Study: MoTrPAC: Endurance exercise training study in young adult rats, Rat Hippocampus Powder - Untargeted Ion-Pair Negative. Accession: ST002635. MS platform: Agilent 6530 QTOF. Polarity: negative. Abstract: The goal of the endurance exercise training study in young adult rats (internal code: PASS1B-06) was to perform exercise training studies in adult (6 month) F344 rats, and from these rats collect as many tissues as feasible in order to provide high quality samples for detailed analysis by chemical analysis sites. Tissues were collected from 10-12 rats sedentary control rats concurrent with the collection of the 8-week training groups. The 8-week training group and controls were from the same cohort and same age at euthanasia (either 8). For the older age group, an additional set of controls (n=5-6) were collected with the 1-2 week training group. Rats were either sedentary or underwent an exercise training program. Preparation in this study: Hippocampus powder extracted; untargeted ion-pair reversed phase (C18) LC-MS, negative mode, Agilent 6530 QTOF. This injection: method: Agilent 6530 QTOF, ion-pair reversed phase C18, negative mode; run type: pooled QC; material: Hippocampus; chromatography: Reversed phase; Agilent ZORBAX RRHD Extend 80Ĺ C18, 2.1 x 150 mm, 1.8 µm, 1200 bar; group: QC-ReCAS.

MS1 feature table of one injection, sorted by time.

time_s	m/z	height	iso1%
729	305.023	1.2e3	-
730	285.255	1.1e3	-
731	472.004	2.2e3	-
731	554.006	1.7e3	-
731	513.991	1.1e3	-
732	387.027	2.6e3	-
732	469.029	2.3e3	-
732	511.017	1.5e3	-
732	671.982	1.1e3	-
733	587.004	2.6e3	21
733	468.962	1.5e3	-
733	389.240	1.4e3	-
733	711.996	1.1e3	-
733	638.985	9.1e2	-
734	545.017	2.7e3	35
734	465.987	2.7e3	-
734	299.007	2.1e3	-
734	589.979	1.8e3	-
734	219.979	1.8e3	-
734	669.008	1.6e3	-
734	550.968	1.4e3	-
734	119.035	1.4e3	-
734	510.953	1.3e3	-
734	744.994	1.2e3	-
734	541.974	1.2e3	-
734	629.995	1.1e3	-
734	491.043	9.8e2	-
735	505.002	2.8e3	21
735	538.999	2.4e3	-
735	425.973	2.2e3	-
735	621.001	2.2e3	-
735	627.020	2.1e3	-
735	507.976	2.0e3	-
735	580.989	1.8e3	-
735	547.991	1.7e3	-
735	383.984	1.5e3	-
735	243.899	1.5e3	-
735	474.976	1.3e3	-
735	383.291	1.1e3	-
735	747.969	9.0e2	-
736	225.927	3.0e3	-
736	374.992	1.8e3	-
736	501.958	1.4e3	-
736	623.976	1.4e3	-
736	301.982	1.3e3	-
736	632.968	1.2e3	-
736	395.882	8.7e2	-
737	430.329	2.6e3	25
737	456.997	1.9e3	22
737	662.990	1.8e3	-
737	592.950	1.2e3	-
737	276.992	1.1e3	-
737	707.953	9.3e2	-
738	217.004	2.4e3	-
738	262.977	1.6e3	-
738	498.985	1.4e3	-
738	665.963	1.3e3	-
738	427.355	1.1e3	-
738	480.985	1.0e3	-
738	483.960	9.0e2	-
738	565.837	8.8e2	-
739	583.961	1.4e3	-
739	380.281	1.3e3	-
739	498.992	1.1e3	-
739	556.978	9.1e2	-
740	310.904	1.8e3	-
742	408.056	1.1e3	-
742	484.375	9.4e2	-
744	650.814	1.3e3	-
746	592.957	1.4e3	-
748	924.126	1.2e3	-
751	820.770	1.3e3	-
751	545.024	1.3e3	-
751	1075.701	1.0e3	-
751	754.172	8.9e2	-
752	309.000	9.7e2	-
752	596.004	9.4e2	-
754	294.982	1.6e3	-
754	735.792	1.2e3	-
756	675.023	9.3e2	-
758	587.013	1.3e3	-
758	583.034	9.7e2	-
759	512.268	2.8e3	42
759	709.025	1.0e3	-
759	990.725	9.6e2	-
760	484.375	1.8e3	-
760	591.043	1.0e3	-
761	593.021	1.6e3	-
761	539.023	1.1e3	-
763	525.281	1.5e3	-
763	526.283	1.1e3	-
763	641.040	1.0e3	-
763	675.030	9.9e2	-
763	783.082	9.1e2	-
764	687.032	1.1e3	-
764	623.038	9.7e2	-
764	579.026	9.5e2	-
764	699.019	9.0e2	-
765	701.039	9.6e2	-
766	609.031	1.2e3	-
